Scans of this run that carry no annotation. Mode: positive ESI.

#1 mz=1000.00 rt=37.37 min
| m/z | rel. int. |
|---|---|
| 58.0654 | 999 |
| 62.9293 | 303 |
| 64.9274 | 138 |
| 59.0732 | 76 |
| 121.9660 | 70 |
| 74.0965 | 60 |
| 88.0757 | 50 |
| 90.9766 | 31 |
| 91.0541 | 30 |
| 70.0652 | 30 |
| 59.0687 | 29 |
| 103.0752 | 24 |
| 123.9642 | 24 |
| 219.1740 | 16 |
| 59.0494 | 16 |
| 57.0702 | 14 |
| 53.0026 | 13 |
| 55.0546 | 13 |
| 80.9478 | 12 |
| 60.0446 | 12 |
| 89.0596 | 11 |
| 98.9841 | 11 |

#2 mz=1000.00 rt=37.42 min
| m/z | rel. int. |
|---|---|
| 58.0654 | 999 |
| 62.9293 | 265 |
| 64.9274 | 125 |
| 59.0732 | 74 |
| 121.9660 | 64 |
| 74.0965 | 50 |
| 91.0542 | 44 |
| 88.0756 | 42 |
| 90.9766 | 36 |
| 59.0687 | 30 |
| 70.0652 | 23 |
| 123.9641 | 22 |
| 103.0752 | 21 |
| 59.0494 | 19 |
| 57.0702 | 18 |
| 80.9478 | 13 |
| 219.1740 | 13 |
| 55.0546 | 11 |

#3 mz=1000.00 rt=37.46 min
| m/z | rel. int. |
|---|---|
| 58.0654 | 999 |
| 62.9293 | 314 |
| 64.9274 | 151 |
| 91.0542 | 83 |
| 88.0756 | 73 |
| 59.0732 | 70 |
| 121.9660 | 64 |
| 70.0652 | 53 |
| 74.0964 | 48 |
| 103.0752 | 35 |
| 90.9766 | 32 |
| 59.0494 | 31 |
| 59.0687 | 25 |
| 98.9840 | 25 |
| 57.0702 | 25 |
| 55.0546 | 24 |
| 123.9641 | 23 |
| 212.2369 | 20 |
| 60.0446 | 19 |
| 219.1738 | 17 |
| 53.0025 | 17 |
| 89.0596 | 17 |

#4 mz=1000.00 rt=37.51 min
| m/z | rel. int. |
|---|---|
| 58.0654 | 999 |
| 88.0041 | 542 |
| 62.9292 | 500 |
| 56.9651 | 455 |
| 84.9596 | 404 |
| 71.0291 | 346 |
| 115.9639 | 286 |
| 79.0178 | 274 |
| 64.9274 | 224 |
| 70.0126 | 222 |
| 89.0018 | 207 |
| 74.9976 | 137 |
| 88.0756 | 132 |
| 70.0652 | 105 |
| 62.0240 | 104 |
| 121.9659 | 100 |
| 116.9716 | 98 |
| 117.9593 | 87 |
| 65.9924 | 65 |
| 113.9635 | 61 |
| 87.0040 | 59 |
| 91.0540 | 59 |

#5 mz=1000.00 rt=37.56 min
| m/z | rel. int. |
|---|---|
| 84.9596 | 999 |
| 56.9651 | 998 |
| 70.0126 | 360 |
| 88.0041 | 221 |
| 79.0178 | 214 |
| 115.9639 | 157 |
| 71.0291 | 144 |
| 61.0075 | 128 |
| 113.9635 | 127 |
| 74.9975 | 100 |
| 65.9924 | 84 |
| 89.0018 | 77 |
| 62.0240 | 72 |
| 87.0039 | 72 |
| 62.9292 | 72 |
| 77.9987 | 65 |
| 112.9665 | 61 |
| 58.0654 | 57 |
| 116.9716 | 49 |
| 117.9592 | 41 |
| 78.9988 | 38 |
| 125.9858 | 31 |

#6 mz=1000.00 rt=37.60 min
| m/z | rel. int. |
|---|---|
| 56.9651 | 999 |
| 84.9597 | 898 |
| 113.9637 | 557 |
| 87.0040 | 350 |
| 70.0127 | 310 |
| 88.0042 | 280 |
| 77.9988 | 275 |
| 79.0178 | 211 |
| 115.9641 | 168 |
| 72.9372 | 139 |
| 61.0076 | 113 |
| 62.9293 | 101 |
| 71.0292 | 98 |
| 74.9976 | 95 |
| 89.0019 | 92 |
| 58.0654 | 91 |
| 65.9925 | 73 |
| 90.9476 | 72 |
| 112.9666 | 56 |
| 116.9717 | 50 |
| 117.9594 | 47 |
| 131.9740 | 47 |

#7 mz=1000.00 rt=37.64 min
| m/z | rel. int. |
|---|---|
| 113.9637 | 999 |
| 87.0041 | 685 |
| 56.9651 | 559 |
| 84.9597 | 495 |
| 77.9988 | 464 |
| 72.9372 | 259 |
| 88.0042 | 223 |
| 70.0127 | 155 |
| 106.9919 | 154 |
| 90.9476 | 148 |
| 115.9640 | 138 |
| 58.0654 | 108 |
| 108.9582 | 106 |
| 79.0178 | 104 |
| 62.9293 | 94 |
| 131.9740 | 94 |
| 78.9970 | 92 |
| 99.9479 | 68 |
| 89.0019 | 65 |
| 74.9976 | 65 |
| 98.9841 | 60 |
| 90.9032 | 55 |

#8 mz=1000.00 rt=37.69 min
| m/z | rel. int. |
|---|---|
| 113.9636 | 999 |
| 87.0040 | 647 |
| 77.9987 | 440 |
| 56.9651 | 298 |
| 72.9372 | 283 |
| 84.9597 | 258 |
| 106.9919 | 237 |
| 90.9476 | 195 |
| 88.0042 | 159 |
| 78.9970 | 137 |
| 131.9740 | 116 |
| 98.9841 | 110 |
| 108.9582 | 110 |
| 115.9639 | 105 |
| 58.0654 | 89 |
| 70.0127 | 85 |
| 99.9479 | 80 |
| 62.9293 | 75 |
| 79.0178 | 62 |
| 56.9425 | 56 |
| 89.0019 | 52 |
| 63.9979 | 50 |

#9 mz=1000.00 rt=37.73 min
| m/z | rel. int. |
|---|---|
| 113.9636 | 999 |
| 87.0040 | 570 |
| 77.9987 | 452 |
| 106.9919 | 368 |
| 72.9372 | 298 |
| 56.9651 | 270 |
| 84.9597 | 218 |
| 90.9476 | 186 |
| 78.9970 | 177 |
| 88.0042 | 126 |
| 131.9740 | 109 |
| 108.9581 | 104 |
| 115.9639 | 83 |
| 98.9841 | 78 |
| 70.0127 | 73 |
| 58.0654 | 69 |
| 62.9293 | 69 |
| 125.0023 | 66 |
| 99.9479 | 62 |
| 79.0178 | 56 |
| 111.9682 | 53 |
| 97.0075 | 53 |

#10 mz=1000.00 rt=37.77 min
| m/z | rel. int. |
|---|---|
| 113.9637 | 999 |
| 87.0040 | 559 |
| 77.9988 | 418 |
| 106.9919 | 380 |
| 72.9372 | 304 |
| 90.9477 | 248 |
| 78.9971 | 232 |
| 56.9651 | 214 |
| 84.9597 | 163 |
| 98.9841 | 151 |
| 88.0042 | 128 |
| 131.9740 | 123 |
| 108.9582 | 109 |
| 115.9639 | 92 |
| 97.0076 | 91 |
| 125.0024 | 84 |
| 99.9479 | 82 |
| 70.0652 | 70 |
| 56.9425 | 61 |
| 62.9293 | 58 |
| 84.0807 | 57 |
| 70.0127 | 52 |

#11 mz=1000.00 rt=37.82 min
| m/z | rel. int. |
|---|---|
| 113.9638 | 999 |
| 87.0041 | 560 |
| 106.9920 | 435 |
| 77.9988 | 430 |
| 72.9373 | 314 |
| 78.9971 | 245 |
| 56.9652 | 212 |
| 90.9478 | 212 |
| 84.9597 | 158 |
| 98.9842 | 139 |
| 88.0043 | 135 |
| 131.9742 | 117 |
| 108.9583 | 114 |
| 125.0025 | 86 |
| 99.9480 | 86 |
| 97.0076 | 80 |
| 115.9641 | 74 |
| 70.0653 | 69 |
| 62.9293 | 66 |
| 63.9980 | 63 |
| 84.0808 | 63 |
| 56.9426 | 61 |

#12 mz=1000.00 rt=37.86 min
| m/z | rel. int. |
|---|---|
| 113.9638 | 999 |
| 87.0041 | 561 |
| 106.9920 | 463 |
| 77.9988 | 436 |
| 72.9373 | 324 |
| 78.9971 | 272 |
| 90.9477 | 237 |
| 56.9652 | 227 |
| 84.9598 | 156 |
| 98.9842 | 152 |
| 88.0042 | 117 |
| 125.0025 | 114 |
| 131.9742 | 112 |
| 108.9583 | 104 |
| 97.0076 | 96 |
| 62.9293 | 80 |
| 70.0653 | 77 |
| 99.9480 | 75 |
| 115.9640 | 74 |
| 84.0808 | 68 |
| 63.9980 | 63 |
| 56.9426 | 58 |

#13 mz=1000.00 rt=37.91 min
| m/z | rel. int. |
|---|---|
| 113.9636 | 999 |
| 87.0040 | 536 |
| 106.9919 | 470 |
| 77.9987 | 421 |
| 72.9372 | 322 |
| 78.9970 | 285 |
| 90.9476 | 233 |
| 56.9651 | 199 |
| 98.9841 | 172 |
| 84.9597 | 145 |
| 131.9740 | 124 |
| 125.0023 | 120 |
| 88.0042 | 119 |
| 108.9581 | 115 |
| 97.0075 | 102 |
| 84.0807 | 84 |
| 62.9292 | 83 |
| 70.0652 | 81 |
| 115.9639 | 79 |
| 63.9979 | 72 |
| 99.9479 | 66 |
| 55.9347 | 62 |

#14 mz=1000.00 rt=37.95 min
| m/z | rel. int. |
|---|---|
| 113.9637 | 999 |
| 87.0041 | 519 |
| 106.9919 | 503 |
| 77.9988 | 381 |
| 72.9373 | 318 |
| 78.9971 | 289 |
| 90.9477 | 243 |
| 56.9651 | 209 |
| 98.9842 | 191 |
| 84.9597 | 154 |
| 88.0042 | 129 |
| 108.9582 | 117 |
| 125.0024 | 116 |
| 97.0076 | 115 |
| 131.9741 | 101 |
| 62.9293 | 95 |
| 70.0653 | 83 |
| 99.9480 | 81 |
| 84.0808 | 79 |
| 115.9640 | 74 |
| 56.9426 | 69 |
| 63.9980 | 66 |

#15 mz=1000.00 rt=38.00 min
| m/z | rel. int. |
|---|---|
| 113.9637 | 999 |
| 106.9920 | 515 |
| 87.0041 | 497 |
| 77.9988 | 376 |
| 72.9373 | 340 |
| 78.9971 | 295 |
| 90.9477 | 250 |
| 56.9651 | 213 |
| 98.9842 | 197 |
| 84.9597 | 129 |
| 125.0025 | 121 |
| 97.0077 | 121 |
| 108.9583 | 119 |
| 88.0042 | 115 |
| 131.9741 | 103 |
| 62.9293 | 101 |
| 70.0653 | 99 |
| 84.0808 | 92 |
| 99.9480 | 77 |
| 115.9640 | 77 |
| 63.9980 | 75 |
| 56.9426 | 65 |

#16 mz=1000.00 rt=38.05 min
| m/z | rel. int. |
|---|---|
| 113.9637 | 999 |
| 87.0040 | 546 |
| 106.9919 | 504 |
| 77.9988 | 392 |
| 72.9372 | 326 |
| 78.9970 | 300 |
| 90.9477 | 237 |
| 98.9841 | 213 |
| 56.9651 | 196 |
| 84.9596 | 135 |
| 88.0042 | 116 |
| 125.0023 | 97 |
| 108.9582 | 95 |
| 97.0075 | 93 |
| 84.0807 | 92 |
| 63.9979 | 86 |
| 62.9293 | 84 |
| 131.9740 | 83 |
| 70.0652 | 83 |
| 99.9479 | 73 |
| 56.9425 | 68 |
| 115.9639 | 65 |

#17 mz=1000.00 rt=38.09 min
| m/z | rel. int. |
|---|---|
| 113.9637 | 999 |
| 106.9919 | 513 |
| 87.0041 | 510 |
| 77.9988 | 365 |
| 72.9372 | 342 |
| 78.9971 | 328 |
| 90.9477 | 248 |
| 98.9842 | 222 |
| 56.9651 | 195 |
| 97.0076 | 135 |
| 84.9597 | 134 |
| 108.9582 | 131 |
| 88.0042 | 124 |
| 125.0024 | 119 |
| 62.9293 | 110 |
| 84.0808 | 106 |
| 131.9741 | 105 |
| 70.0653 | 97 |
| 63.9980 | 84 |
| 99.9479 | 83 |
| 115.9639 | 75 |
| 55.9347 | 65 |

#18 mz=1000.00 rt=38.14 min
| m/z | rel. int. |
|---|---|
| 113.9637 | 999 |
| 106.9920 | 510 |
| 87.0041 | 495 |
| 77.9988 | 371 |
| 72.9373 | 350 |
| 78.9971 | 317 |
| 90.9477 | 251 |
| 98.9842 | 240 |
| 56.9651 | 189 |
| 84.9597 | 127 |
| 97.0076 | 119 |
| 108.9582 | 118 |
| 131.9741 | 116 |
| 125.0024 | 116 |
| 84.0808 | 108 |
| 62.9293 | 108 |
| 88.0042 | 107 |
| 70.0653 | 104 |
| 99.9480 | 95 |
| 115.9640 | 71 |
| 63.9980 | 70 |
| 56.9426 | 67 |

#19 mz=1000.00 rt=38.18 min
| m/z | rel. int. |
|---|---|
| 113.9637 | 999 |
| 87.0041 | 528 |
| 106.9920 | 500 |
| 72.9373 | 360 |
| 77.9988 | 341 |
| 78.9971 | 334 |
| 98.9842 | 294 |
| 90.9477 | 250 |
| 56.9651 | 186 |
| 84.9597 | 122 |
| 88.0042 | 118 |
| 97.0076 | 116 |
| 108.9583 | 110 |
| 131.9741 | 106 |
| 125.0024 | 106 |
| 70.0653 | 105 |
| 84.0808 | 104 |
| 62.9293 | 98 |
| 99.9480 | 89 |
| 63.9980 | 85 |
| 149.0232 | 71 |
| 115.9640 | 70 |

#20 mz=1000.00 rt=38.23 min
| m/z | rel. int. |
|---|---|
| 113.9637 | 999 |
| 87.0041 | 489 |
| 106.9919 | 467 |
| 72.9373 | 358 |
| 77.9988 | 348 |
| 78.9971 | 317 |
| 98.9842 | 310 |
| 90.9477 | 288 |
| 56.9651 | 184 |
| 108.9582 | 133 |
| 70.0653 | 131 |
| 125.0024 | 125 |
| 88.0042 | 125 |
| 97.0076 | 122 |
| 84.9597 | 121 |
| 84.0808 | 119 |
| 131.9740 | 110 |
| 62.9293 | 108 |
| 63.9980 | 101 |
| 99.9479 | 97 |
| 149.0232 | 93 |
| 115.9640 | 86 |

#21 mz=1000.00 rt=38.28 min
| m/z | rel. int. |
|---|---|
| 113.9637 | 999 |
| 106.9920 | 473 |
| 87.0041 | 454 |
| 72.9373 | 354 |
| 98.9842 | 335 |
| 78.9971 | 333 |
| 77.9988 | 321 |
| 90.9477 | 271 |
| 56.9651 | 179 |
| 97.0076 | 139 |
| 70.0653 | 136 |
| 84.9597 | 129 |
| 84.0808 | 124 |
| 88.0042 | 123 |
| 63.9980 | 113 |
| 108.9582 | 109 |
| 62.9293 | 109 |
| 125.0024 | 107 |
| 99.9480 | 102 |
| 131.9741 | 100 |
| 115.9640 | 88 |
| 149.0232 | 82 |

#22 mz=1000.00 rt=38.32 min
| m/z | rel. int. |
|---|---|
| 113.9637 | 999 |
| 106.9919 | 506 |
| 87.0041 | 455 |
| 72.9373 | 380 |
| 98.9842 | 376 |
| 77.9988 | 315 |
| 78.9971 | 302 |
| 90.9477 | 278 |
| 56.9651 | 200 |
| 70.0653 | 155 |
| 63.9980 | 146 |
| 84.0808 | 134 |
| 84.9597 | 128 |
| 88.0042 | 126 |
| 97.0076 | 113 |
| 131.9740 | 112 |
| 60.0447 | 108 |
| 62.9293 | 106 |
| 125.0024 | 106 |
| 108.9582 | 104 |
| 149.0232 | 87 |
| 88.0756 | 85 |

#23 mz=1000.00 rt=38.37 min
| m/z | rel. int. |
|---|---|
| 113.9637 | 999 |
| 106.9920 | 460 |
| 87.0041 | 447 |
| 72.9373 | 389 |
| 98.9842 | 364 |
| 78.9971 | 318 |
| 77.9988 | 310 |
| 90.9478 | 304 |
| 56.9651 | 184 |
| 70.0653 | 145 |
| 84.9597 | 132 |
| 97.0076 | 125 |
| 88.0042 | 122 |
| 84.0808 | 117 |
| 63.9980 | 114 |
| 125.0024 | 111 |
| 108.9582 | 99 |
| 131.9741 | 94 |
| 62.9293 | 91 |
| 99.9480 | 88 |
| 115.9640 | 86 |
| 149.0233 | 80 |

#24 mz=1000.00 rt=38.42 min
| m/z | rel. int. |
|---|---|
| 113.9637 | 999 |
| 98.9842 | 459 |
| 106.9919 | 456 |
| 87.0041 | 428 |
| 72.9373 | 417 |
| 78.9971 | 335 |
| 77.9988 | 324 |
| 90.9477 | 274 |
| 70.0653 | 198 |
| 56.9651 | 183 |
| 84.0808 | 136 |
| 97.0076 | 134 |
| 108.9582 | 133 |
| 63.9980 | 125 |
| 88.0042 | 125 |
| 84.9597 | 121 |
| 99.9479 | 111 |
| 149.0232 | 104 |
| 131.9741 | 103 |
| 125.0024 | 101 |
| 56.9426 | 89 |
| 62.9293 | 86 |

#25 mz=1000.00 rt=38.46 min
| m/z | rel. int. |
|---|---|
| 113.9637 | 999 |
| 87.0041 | 503 |
| 106.9919 | 492 |
| 98.9842 | 477 |
| 72.9373 | 400 |
| 77.9988 | 341 |
| 70.0653 | 303 |
| 78.9970 | 296 |
| 90.9477 | 287 |
| 56.9651 | 197 |
| 63.9980 | 152 |
| 84.0808 | 149 |
| 84.9597 | 118 |
| 88.0042 | 107 |
| 97.0075 | 105 |
| 125.0023 | 103 |
| 149.0231 | 97 |
| 108.9582 | 97 |
| 131.9740 | 96 |
| 88.0757 | 95 |
| 62.9293 | 94 |
| 60.0447 | 92 |

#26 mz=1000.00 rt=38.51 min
| m/z | rel. int. |
|---|---|
| 113.9637 | 999 |
| 98.9842 | 536 |
| 106.9919 | 430 |
| 87.0040 | 429 |
| 72.9372 | 411 |
| 90.9477 | 350 |
| 78.9970 | 319 |
| 77.9988 | 306 |
| 70.0653 | 276 |
| 56.9651 | 182 |
| 97.0076 | 150 |
| 63.9979 | 145 |
| 84.0807 | 145 |
| 125.0023 | 127 |
| 108.9581 | 119 |
| 84.9596 | 117 |
| 88.0042 | 115 |
| 149.0231 | 107 |
| 99.9479 | 100 |
| 88.0756 | 98 |
| 131.9740 | 98 |
| 56.9425 | 97 |

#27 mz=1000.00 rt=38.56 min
| m/z | rel. int. |
|---|---|
| 113.9637 | 999 |
| 98.9842 | 509 |
| 106.9920 | 466 |
| 72.9373 | 437 |
| 87.0041 | 397 |
| 90.9477 | 330 |
| 77.9988 | 317 |
| 78.9971 | 312 |
| 70.0653 | 225 |
| 56.9651 | 205 |
| 63.9980 | 152 |
| 84.0808 | 151 |
| 97.0076 | 141 |
| 84.9597 | 134 |
| 108.9583 | 117 |
| 149.0233 | 112 |
| 125.0024 | 112 |
| 88.0042 | 108 |
| 99.9480 | 97 |
| 62.9293 | 94 |
| 88.0757 | 92 |
| 131.9741 | 92 |

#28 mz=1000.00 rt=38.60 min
| m/z | rel. int. |
|---|---|
| 113.9637 | 999 |
| 98.9842 | 534 |
| 106.9919 | 466 |
| 87.0040 | 452 |
| 72.9372 | 439 |
| 78.9970 | 321 |
| 90.9477 | 292 |
| 77.9988 | 281 |
| 70.0653 | 238 |
| 56.9651 | 209 |
| 84.0808 | 174 |
| 63.9980 | 153 |
| 84.9597 | 131 |
| 108.9582 | 121 |
| 99.9479 | 113 |
| 131.9740 | 112 |
| 97.0076 | 108 |
| 149.0232 | 107 |
| 56.9425 | 98 |
| 62.9293 | 96 |
| 88.0042 | 93 |
| 125.0023 | 90 |

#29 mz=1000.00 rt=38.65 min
| m/z | rel. int. |
|---|---|
| 113.9637 | 999 |
| 98.9842 | 598 |
| 106.9919 | 433 |
| 87.0040 | 400 |
| 90.9477 | 350 |
| 78.9970 | 296 |
| 77.9988 | 283 |
| 70.0653 | 242 |
| 56.9651 | 192 |
| 63.9979 | 174 |
| 84.0808 | 150 |
| 97.0076 | 140 |
| 108.9582 | 137 |
| 149.0232 | 134 |
| 84.9596 | 122 |
| 53.0026 | 115 |
| 125.0023 | 113 |
| 99.9479 | 110 |
| 131.9740 | 108 |
| 56.9425 | 103 |
| 88.0042 | 101 |
| 62.9293 | 97 |

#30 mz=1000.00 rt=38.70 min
| m/z | rel. int. |
|---|---|
| 113.9637 | 999 |
| 98.9842 | 590 |
| 72.9373 | 434 |
| 106.9919 | 412 |
| 90.9477 | 388 |
| 87.0041 | 381 |
| 78.9971 | 330 |
| 77.9988 | 287 |
| 70.0653 | 235 |
| 56.9651 | 196 |
| 84.0808 | 172 |
| 97.0076 | 157 |
| 108.9582 | 146 |
| 63.9980 | 142 |
| 99.9480 | 133 |
| 149.0232 | 130 |
| 84.9597 | 121 |
| 125.0024 | 117 |
| 88.0042 | 112 |
| 56.9425 | 112 |
| 53.0026 | 108 |
| 62.9293 | 99 |

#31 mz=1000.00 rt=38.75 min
| m/z | rel. int. |
|---|---|
| 113.9637 | 999 |
| 98.9842 | 616 |
| 72.9372 | 453 |
| 106.9919 | 423 |
| 90.9477 | 374 |
| 87.0040 | 372 |
| 78.9970 | 328 |
| 77.9987 | 259 |
| 70.0653 | 251 |
| 56.9651 | 192 |
| 84.0807 | 169 |
| 97.0076 | 143 |
| 63.9979 | 140 |
| 149.0231 | 135 |
| 99.9479 | 133 |
| 108.9582 | 125 |
| 84.9596 | 116 |
| 56.9425 | 115 |
| 53.0026 | 111 |
| 88.0042 | 108 |
| 62.9293 | 102 |
| 131.9740 | 101 |

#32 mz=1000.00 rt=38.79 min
| m/z | rel. int. |
|---|---|
| 113.9637 | 999 |
| 98.9842 | 635 |
| 72.9373 | 495 |
| 87.0041 | 420 |
| 106.9919 | 395 |
| 90.9477 | 365 |
| 78.9970 | 302 |
| 77.9988 | 283 |
| 70.0653 | 263 |
| 56.9651 | 183 |
| 84.0808 | 179 |
| 63.9979 | 160 |
| 149.0232 | 138 |
| 97.0076 | 137 |
| 84.9596 | 127 |
| 108.9582 | 127 |
| 99.9479 | 116 |
| 53.0026 | 115 |
| 56.9425 | 112 |
| 88.0042 | 110 |
| 72.0445 | 97 |
| 125.0023 | 94 |

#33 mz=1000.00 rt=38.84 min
| m/z | rel. int. |
|---|---|
| 113.9637 | 999 |
| 98.9842 | 684 |
| 72.9372 | 499 |
| 90.9477 | 420 |
| 87.0040 | 407 |
| 106.9919 | 397 |
| 78.9970 | 280 |
| 70.0653 | 272 |
| 77.9987 | 266 |
| 56.9651 | 186 |
| 84.0807 | 186 |
| 63.9979 | 172 |
| 53.0026 | 146 |
| 99.9479 | 135 |
| 97.0075 | 133 |
| 84.9596 | 132 |
| 149.0231 | 129 |
| 108.9582 | 128 |
| 56.9425 | 118 |
| 62.9292 | 104 |
| 125.0023 | 96 |
| 88.0042 | 87 |

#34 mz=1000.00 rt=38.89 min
| m/z | rel. int. |
|---|---|
| 113.9637 | 999 |
| 98.9842 | 598 |
| 72.9372 | 496 |
| 106.9919 | 427 |
| 87.0040 | 412 |
| 90.9477 | 353 |
| 78.9970 | 303 |
| 70.0653 | 285 |
| 77.9988 | 253 |
| 63.9980 | 233 |
| 84.0808 | 206 |
| 56.9651 | 195 |
| 149.0232 | 165 |
| 53.0026 | 147 |
| 56.9425 | 145 |
| 84.9597 | 136 |
| 99.9479 | 133 |
| 108.9582 | 125 |
| 97.0076 | 115 |
| 88.0757 | 105 |
| 72.0445 | 101 |
| 62.9293 | 101 |

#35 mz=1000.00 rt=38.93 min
| m/z | rel. int. |
|---|---|
| 113.9637 | 999 |
| 98.9842 | 688 |
| 72.9373 | 484 |
| 106.9919 | 418 |
| 87.0041 | 392 |
| 90.9477 | 363 |
| 70.0653 | 293 |
| 78.9970 | 286 |
| 77.9988 | 251 |
| 63.9980 | 209 |
| 84.0808 | 202 |
| 56.9651 | 178 |
| 53.0026 | 154 |
| 108.9582 | 146 |
| 149.0232 | 146 |
| 99.9480 | 140 |
| 84.9597 | 135 |
| 97.0076 | 130 |
| 56.9426 | 128 |
| 72.0445 | 107 |
| 131.9740 | 104 |
| 88.0043 | 103 |

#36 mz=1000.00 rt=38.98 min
| m/z | rel. int. |
|---|---|
| 113.9636 | 999 |
| 98.9842 | 649 |
| 72.9372 | 468 |
| 87.0040 | 410 |
| 90.9477 | 409 |
| 106.9919 | 387 |
| 78.9970 | 311 |
| 77.9987 | 259 |
| 70.0653 | 253 |
| 63.9979 | 208 |
| 56.9651 | 191 |
| 84.0808 | 186 |
| 149.0231 | 154 |
| 53.0026 | 152 |
| 84.9596 | 150 |
| 97.0076 | 146 |
| 99.9479 | 126 |
| 56.9425 | 125 |
| 108.9582 | 124 |
| 125.0023 | 111 |
| 72.0444 | 101 |
| 88.0756 | 99 |

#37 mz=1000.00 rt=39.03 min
| m/z | rel. int. |
|---|---|
| 113.9637 | 999 |
| 98.9842 | 685 |
| 72.9373 | 518 |
| 87.0041 | 418 |
| 106.9920 | 351 |
| 90.9477 | 338 |
| 78.9971 | 267 |
| 70.0653 | 257 |
| 77.9988 | 255 |
| 84.0808 | 193 |
| 63.9980 | 191 |
| 56.9651 | 171 |
| 53.0026 | 164 |
| 149.0232 | 143 |
| 84.9597 | 130 |
| 56.9425 | 127 |
| 108.9582 | 125 |
| 99.9480 | 105 |
| 97.0076 | 103 |
| 72.0445 | 98 |
| 62.9293 | 88 |
| 88.0756 | 80 |

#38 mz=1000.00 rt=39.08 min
| m/z | rel. int. |
|---|---|
| 113.9636 | 999 |
| 98.9842 | 655 |
| 72.9372 | 501 |
| 106.9919 | 385 |
| 87.0040 | 367 |
| 90.9477 | 345 |
| 78.9970 | 275 |
| 70.0652 | 252 |
| 77.9987 | 239 |
| 63.9979 | 234 |
| 56.9651 | 195 |
| 84.0807 | 174 |
| 84.9596 | 157 |
| 149.0232 | 151 |
| 53.0026 | 149 |
| 56.9425 | 140 |
| 108.9582 | 123 |
| 99.9479 | 115 |
| 97.0075 | 107 |
| 72.0444 | 101 |
| 62.9293 | 90 |
| 88.0042 | 90 |

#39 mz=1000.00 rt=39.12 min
| m/z | rel. int. |
|---|---|
| 113.9637 | 999 |
| 98.9842 | 706 |
| 72.9372 | 528 |
| 106.9919 | 405 |
| 87.0040 | 402 |
| 90.9477 | 398 |
| 78.9970 | 303 |
| 70.0653 | 297 |
| 77.9988 | 264 |
| 63.9980 | 254 |
| 56.9651 | 199 |
| 84.0807 | 198 |
| 149.0232 | 179 |
| 53.0026 | 161 |
| 84.9596 | 153 |
| 56.9425 | 153 |
| 99.9479 | 138 |
| 108.9582 | 134 |
| 97.0075 | 124 |
| 131.9740 | 109 |
| 88.0756 | 103 |
| 72.0445 | 102 |

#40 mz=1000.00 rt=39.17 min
| m/z | rel. int. |
|---|---|
| 113.9637 | 999 |
| 98.9842 | 761 |
| 72.9373 | 521 |
| 90.9477 | 405 |
| 87.0041 | 393 |
| 106.9920 | 364 |
| 70.0653 | 285 |
| 78.9971 | 282 |
| 77.9988 | 274 |
| 63.9980 | 252 |
| 56.9651 | 229 |
| 84.0808 | 213 |
| 53.0026 | 185 |
| 149.0232 | 185 |
| 84.9597 | 151 |
| 56.9426 | 151 |
| 99.9480 | 144 |
| 108.9582 | 142 |
| 97.0076 | 129 |
| 72.0445 | 116 |
| 88.0756 | 101 |
| 55.9347 | 100 |

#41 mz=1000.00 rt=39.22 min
| m/z | rel. int. |
|---|---|
| 113.9637 | 999 |
| 98.9842 | 768 |
| 72.9373 | 555 |
| 87.0041 | 405 |
| 90.9477 | 394 |
| 106.9920 | 364 |
| 78.9970 | 284 |
| 77.9988 | 250 |
| 70.0653 | 241 |
| 84.0808 | 202 |
| 63.9980 | 201 |
| 56.9651 | 200 |
| 53.0026 | 178 |
| 149.0232 | 156 |
| 56.9426 | 130 |
| 99.9480 | 127 |
| 84.9597 | 118 |
| 97.0075 | 106 |
| 108.9582 | 104 |
| 72.0445 | 104 |
| 88.0042 | 100 |
| 55.9347 | 94 |

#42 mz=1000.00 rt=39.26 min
| m/z | rel. int. |
|---|---|
| 113.9636 | 999 |
| 98.9842 | 790 |
| 72.9372 | 506 |
| 90.9477 | 437 |
| 106.9919 | 367 |
| 87.0040 | 320 |
| 78.9970 | 302 |
| 70.0653 | 296 |
| 77.9988 | 253 |
| 63.9980 | 235 |
| 56.9651 | 213 |
| 53.0026 | 209 |
| 149.0232 | 195 |
| 84.0807 | 194 |
| 84.9597 | 175 |
| 56.9425 | 154 |
| 97.0075 | 149 |
| 99.9479 | 148 |
| 108.9582 | 135 |
| 72.0445 | 129 |
| 88.0756 | 121 |
| 55.9347 | 112 |

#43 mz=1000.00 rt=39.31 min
| m/z | rel. int. |
|---|---|
| 113.9637 | 999 |
| 98.9842 | 773 |
| 72.9373 | 525 |
| 90.9477 | 376 |
| 106.9919 | 365 |
| 87.0040 | 361 |
| 70.0653 | 289 |
| 78.9970 | 275 |
| 77.9988 | 247 |
| 63.9980 | 241 |
| 56.9651 | 204 |
| 84.0808 | 189 |
| 53.0026 | 183 |
| 84.9597 | 148 |
| 56.9425 | 147 |
| 149.0232 | 144 |
| 99.9479 | 124 |
| 97.0075 | 121 |
| 108.9582 | 118 |
| 72.0445 | 115 |
| 88.0756 | 112 |
| 55.9347 | 106 |

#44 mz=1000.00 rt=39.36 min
| m/z | rel. int. |
|---|---|
| 113.9637 | 999 |
| 98.9842 | 797 |
| 72.9373 | 517 |
| 90.9477 | 445 |
| 106.9919 | 383 |
| 87.0040 | 340 |
| 70.0653 | 322 |
| 78.9971 | 277 |
| 77.9988 | 258 |
| 63.9980 | 245 |
| 56.9651 | 232 |
| 53.0026 | 187 |
| 84.0808 | 184 |
| 149.0232 | 174 |
| 84.9597 | 163 |
| 56.9425 | 151 |
| 97.0076 | 147 |
| 108.9582 | 141 |
| 99.9479 | 124 |
| 88.0757 | 120 |
| 72.0445 | 116 |
| 55.9347 | 116 |

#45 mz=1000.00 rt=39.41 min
| m/z | rel. int. |
|---|---|
| 113.9636 | 999 |
| 98.9842 | 785 |
| 72.9372 | 500 |
| 90.9477 | 435 |
| 106.9919 | 380 |
| 87.0040 | 364 |
| 78.9970 | 285 |
| 70.0653 | 281 |
| 77.9987 | 247 |
| 63.9979 | 221 |
| 53.0026 | 213 |
| 56.9651 | 207 |
| 84.0807 | 183 |
| 149.0231 | 173 |
| 84.9597 | 159 |
| 56.9425 | 151 |
| 97.0075 | 143 |
| 99.9479 | 142 |
| 108.9582 | 134 |
| 72.0445 | 125 |
| 88.0756 | 118 |
| 55.9347 | 113 |

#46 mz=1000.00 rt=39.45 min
| m/z | rel. int. |
|---|---|
| 113.9637 | 999 |
| 98.9842 | 817 |
| 72.9373 | 511 |
| 90.9477 | 455 |
| 106.9919 | 362 |
| 87.0040 | 336 |
| 70.0653 | 284 |
| 78.9970 | 266 |
| 77.9988 | 265 |
| 56.9651 | 211 |
| 63.9980 | 210 |
| 84.0808 | 206 |
| 149.0232 | 199 |
| 53.0026 | 196 |
| 56.9426 | 149 |
| 108.9582 | 147 |
| 99.9479 | 145 |
| 97.0075 | 144 |
| 84.9596 | 139 |
| 88.0756 | 116 |
| 55.9347 | 101 |
| 72.0444 | 99 |

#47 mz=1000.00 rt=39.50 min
| m/z | rel. int. |
|---|---|
| 113.9637 | 999 |
| 98.9842 | 918 |
| 72.9372 | 551 |
| 90.9477 | 447 |
| 70.0653 | 419 |
| 106.9919 | 375 |
| 87.0040 | 343 |
| 78.9970 | 275 |
| 63.9979 | 257 |
| 77.9987 | 245 |
| 53.0026 | 213 |
| 56.9651 | 207 |
| 84.0807 | 200 |
| 149.0232 | 187 |
| 56.9425 | 167 |
| 84.9596 | 147 |
| 97.0075 | 128 |
| 72.0445 | 125 |
| 99.9479 | 122 |
| 108.9582 | 115 |
| 125.0023 | 109 |
| 88.0756 | 104 |

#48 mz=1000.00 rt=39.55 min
| m/z | rel. int. |
|---|---|
| 113.9637 | 999 |
| 98.9842 | 815 |
| 72.9372 | 532 |
| 90.9477 | 402 |
| 87.0040 | 395 |
| 106.9919 | 358 |
| 70.0653 | 340 |
| 77.9987 | 266 |
| 78.9970 | 256 |
| 63.9979 | 251 |
| 56.9651 | 225 |
| 84.0807 | 204 |
| 53.0026 | 197 |
| 149.0231 | 163 |
| 56.9425 | 155 |
| 84.9596 | 151 |
| 88.0756 | 118 |
| 97.0075 | 113 |
| 99.9479 | 111 |
| 72.0444 | 97 |
| 108.9581 | 97 |
| 55.9347 | 92 |

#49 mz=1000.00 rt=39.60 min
| m/z | rel. int. |
|---|---|
| 113.9637 | 999 |
| 98.9842 | 812 |
| 72.9372 | 539 |
| 90.9477 | 391 |
| 106.9919 | 370 |
| 87.0040 | 358 |
| 70.0653 | 318 |
| 63.9980 | 266 |
| 78.9970 | 261 |
| 77.9987 | 245 |
| 84.0807 | 230 |
| 53.0026 | 222 |
| 56.9651 | 208 |
| 149.0231 | 186 |
| 56.9425 | 164 |
| 84.9596 | 144 |
| 108.9582 | 139 |
| 88.0756 | 134 |
| 99.9479 | 132 |
| 72.0444 | 127 |
| 57.0702 | 110 |
| 97.0075 | 107 |

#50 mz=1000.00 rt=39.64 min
| m/z | rel. int. |
|---|---|
| 113.9637 | 999 |
| 98.9842 | 781 |
| 72.9372 | 521 |
| 90.9477 | 430 |
| 106.9919 | 365 |
| 70.0653 | 325 |
| 87.0040 | 323 |
| 77.9987 | 277 |
| 78.9970 | 270 |
| 63.9980 | 244 |
| 56.9651 | 220 |
| 84.0808 | 211 |
| 53.0026 | 200 |
| 149.0231 | 185 |
| 84.9597 | 171 |
| 56.9425 | 143 |
| 88.0756 | 133 |
| 99.9479 | 129 |
| 108.9582 | 124 |
| 97.0076 | 117 |
| 72.0445 | 117 |
| 55.9347 | 103 |

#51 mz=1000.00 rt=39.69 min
| m/z | rel. int. |
|---|---|
| 113.9638 | 999 |
| 98.9843 | 853 |
| 72.9373 | 597 |
| 90.9477 | 421 |
| 87.0041 | 349 |
| 106.9920 | 337 |
| 70.0653 | 332 |
| 78.9971 | 311 |
| 77.9988 | 238 |
| 56.9651 | 238 |
| 53.0026 | 236 |
| 63.9980 | 230 |
| 84.0808 | 225 |
| 149.0232 | 166 |
| 84.9597 | 148 |
| 56.9426 | 143 |
| 99.9480 | 140 |
| 88.0757 | 134 |
| 108.9582 | 133 |
| 55.9348 | 127 |
| 72.0445 | 112 |
| 97.0076 | 105 |

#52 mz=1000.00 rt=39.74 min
| m/z | rel. int. |
|---|---|
| 113.9637 | 999 |
| 98.9842 | 865 |
| 72.9373 | 596 |
| 90.9477 | 463 |
| 87.0041 | 391 |
| 106.9919 | 366 |
| 70.0653 | 331 |
| 78.9971 | 309 |
| 63.9980 | 269 |
| 77.9988 | 267 |
| 53.0026 | 255 |
| 84.0808 | 239 |
| 56.9651 | 236 |
| 149.0232 | 208 |
| 56.9426 | 172 |
| 84.9597 | 161 |
| 108.9582 | 160 |
| 99.9480 | 157 |
| 88.0757 | 135 |
| 55.9347 | 126 |
| 72.0445 | 122 |
| 97.0075 | 118 |

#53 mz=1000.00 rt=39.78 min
| m/z | rel. int. |
|---|---|
| 113.9636 | 999 |
| 98.9842 | 898 |
| 72.9372 | 530 |
| 90.9477 | 455 |
| 87.0040 | 357 |
| 70.0653 | 335 |
| 106.9919 | 320 |
| 78.9970 | 271 |
| 77.9987 | 261 |
| 53.0026 | 237 |
| 63.9980 | 236 |
| 84.0807 | 223 |
| 56.9651 | 221 |
| 149.0232 | 177 |
| 84.9597 | 158 |
| 56.9425 | 155 |
| 108.9582 | 149 |
| 97.0076 | 146 |
| 99.9479 | 132 |
| 88.0756 | 125 |
| 55.9347 | 125 |
| 55.0546 | 103 |

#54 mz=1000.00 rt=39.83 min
| m/z | rel. int. |
|---|---|
| 113.9637 | 999 |
| 98.9842 | 835 |
| 72.9372 | 546 |
| 87.0040 | 418 |
| 90.9477 | 410 |
| 106.9919 | 360 |
| 70.0652 | 340 |
| 77.9988 | 280 |
| 63.9979 | 272 |
| 78.9970 | 270 |
| 84.0807 | 257 |
| 53.0026 | 239 |
| 56.9651 | 219 |
| 149.0231 | 194 |
| 56.9425 | 177 |
| 84.9596 | 148 |
| 99.9479 | 132 |
| 88.0756 | 126 |
| 72.0444 | 124 |
| 55.9347 | 121 |
| 108.9582 | 121 |
| 97.0075 | 113 |

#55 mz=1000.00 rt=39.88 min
| m/z | rel. int. |
|---|---|
| 113.9636 | 999 |
| 98.9842 | 879 |
| 72.9372 | 579 |
| 90.9477 | 477 |
| 87.0040 | 355 |
| 70.0653 | 352 |
| 106.9919 | 321 |
| 78.9970 | 291 |
| 53.0026 | 257 |
| 77.9987 | 241 |
| 84.0808 | 235 |
| 149.0232 | 228 |
| 56.9651 | 227 |
| 63.9980 | 224 |
| 56.9425 | 168 |
| 84.9596 | 166 |
| 108.9582 | 161 |
| 99.9479 | 149 |
| 97.0075 | 131 |
| 88.0756 | 126 |
| 72.0445 | 125 |
| 55.9347 | 121 |

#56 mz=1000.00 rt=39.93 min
| m/z | rel. int. |
|---|---|
| 113.9637 | 999 |
| 98.9842 | 827 |
| 72.9373 | 573 |
| 90.9477 | 401 |
| 87.0041 | 376 |
| 70.0653 | 335 |
| 106.9919 | 324 |
| 78.9970 | 262 |
| 63.9980 | 249 |
| 77.9988 | 236 |
| 53.0026 | 231 |
| 56.9651 | 225 |
| 84.0808 | 219 |
| 84.9597 | 171 |
| 149.0232 | 170 |
| 56.9426 | 165 |
| 108.9582 | 127 |
| 55.9347 | 125 |
| 99.9479 | 125 |
| 88.0756 | 124 |
| 72.0445 | 120 |
| 57.0702 | 106 |

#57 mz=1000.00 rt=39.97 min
| m/z | rel. int. |
|---|---|
| 113.9637 | 999 |
| 98.9842 | 916 |
| 72.9373 | 580 |
| 70.0653 | 413 |
| 90.9477 | 407 |
| 87.0040 | 356 |
| 106.9919 | 340 |
| 63.9980 | 297 |
| 77.9987 | 263 |
| 53.0026 | 258 |
| 78.9970 | 253 |
| 84.0808 | 226 |
| 56.9651 | 219 |
| 56.9425 | 197 |
| 149.0232 | 194 |
| 84.9596 | 158 |
| 88.0756 | 145 |
| 72.0445 | 132 |
| 99.9479 | 131 |
| 55.9347 | 123 |
| 55.0546 | 107 |
| 108.9581 | 106 |

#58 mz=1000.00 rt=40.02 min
| m/z | rel. int. |
|---|---|
| 113.9637 | 999 |
| 98.9842 | 898 |
| 72.9373 | 529 |
| 90.9477 | 417 |
| 70.0653 | 400 |
| 87.0041 | 359 |
| 106.9919 | 308 |
| 63.9980 | 299 |
| 77.9988 | 236 |
| 78.9970 | 236 |
| 84.0808 | 233 |
| 53.0026 | 231 |
| 56.9651 | 211 |
| 149.0232 | 204 |
| 56.9426 | 174 |
| 84.9596 | 145 |
| 55.9347 | 126 |
| 88.0757 | 123 |
| 108.9582 | 120 |
| 72.0445 | 117 |
| 55.0546 | 107 |
| 99.9480 | 106 |

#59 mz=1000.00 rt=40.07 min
| m/z | rel. int. |
|---|---|
| 113.9637 | 999 |
| 98.9842 | 988 |
| 72.9373 | 587 |
| 90.9477 | 439 |
| 70.0653 | 422 |
| 87.0041 | 357 |
| 63.9980 | 335 |
| 106.9919 | 330 |
| 78.9970 | 260 |
| 77.9988 | 236 |
| 56.9651 | 231 |
| 84.0808 | 226 |
| 53.0026 | 222 |
| 149.0232 | 194 |
| 56.9425 | 179 |
| 88.0756 | 161 |
| 84.9596 | 158 |
| 108.9582 | 140 |
| 99.9479 | 132 |
| 55.9347 | 125 |
| 72.0445 | 125 |
| 55.0546 | 108 |

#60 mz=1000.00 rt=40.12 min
| m/z | rel. int. |
|---|---|
| 98.9842 | 999 |
| 113.9637 | 937 |
| 70.0653 | 585 |
| 72.9372 | 580 |
| 90.9477 | 370 |
| 63.9980 | 346 |
| 87.0040 | 324 |
| 106.9919 | 317 |
| 78.9970 | 258 |
| 84.0808 | 256 |
| 77.9987 | 229 |
| 53.0026 | 226 |
| 56.9651 | 221 |
| 149.0232 | 219 |
| 60.0447 | 198 |
| 56.9425 | 178 |
| 72.0445 | 156 |
| 84.9596 | 155 |
| 88.0756 | 139 |
| 99.9479 | 139 |
| 108.9582 | 123 |
| 57.0702 | 122 |

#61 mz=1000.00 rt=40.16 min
| m/z | rel. int. |
|---|---|
| 98.9843 | 999 |
| 113.9638 | 976 |
| 72.9374 | 528 |
| 90.9478 | 450 |
| 70.0654 | 432 |
| 63.9981 | 352 |
| 106.9921 | 331 |
| 87.0042 | 301 |
| 78.9972 | 255 |
| 84.0809 | 252 |
| 77.9989 | 246 |
| 53.0027 | 237 |
| 56.9652 | 209 |
| 149.0234 | 198 |
| 56.9426 | 165 |
| 84.9598 | 155 |
| 88.0758 | 145 |
| 99.9481 | 139 |
| 72.0446 | 135 |
| 55.9348 | 133 |
| 55.0546 | 121 |
| 108.9583 | 120 |

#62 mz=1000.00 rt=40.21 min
| m/z | rel. int. |
|---|---|
| 98.9841 | 999 |
| 113.9636 | 954 |
| 72.9372 | 564 |
| 70.0652 | 422 |
| 63.9979 | 412 |
| 90.9476 | 381 |
| 87.0040 | 333 |
| 106.9918 | 318 |
| 84.0807 | 259 |
| 78.9970 | 256 |
| 53.0025 | 247 |
| 149.0231 | 229 |
| 77.9987 | 227 |
| 56.9651 | 204 |
| 56.9425 | 178 |
| 84.9596 | 164 |
| 72.0444 | 157 |
| 88.0756 | 152 |
| 99.9479 | 137 |
| 55.9347 | 136 |
| 86.0963 | 122 |
| 55.0545 | 115 |

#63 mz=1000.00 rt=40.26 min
| m/z | rel. int. |
|---|---|
| 98.9842 | 999 |
| 113.9637 | 850 |
| 72.9372 | 495 |
| 70.0653 | 438 |
| 63.9980 | 402 |
| 90.9477 | 373 |
| 87.0040 | 307 |
| 106.9919 | 300 |
| 53.0026 | 264 |
| 78.9970 | 259 |
| 84.0807 | 225 |
| 149.0232 | 202 |
| 56.9651 | 181 |
| 56.9425 | 177 |
| 77.9987 | 170 |
| 72.0445 | 154 |
| 99.9479 | 148 |
| 84.9597 | 148 |
| 55.0546 | 142 |
| 108.9582 | 140 |
| 88.0756 | 131 |
| 55.9347 | 117 |

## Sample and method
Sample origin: Actinokineospora sp. EG49
Acquired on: Q Exactive
Method: Q Exactive
Strain: EG49
Dataset: Actinokineospora EG49 elicitation
Accession: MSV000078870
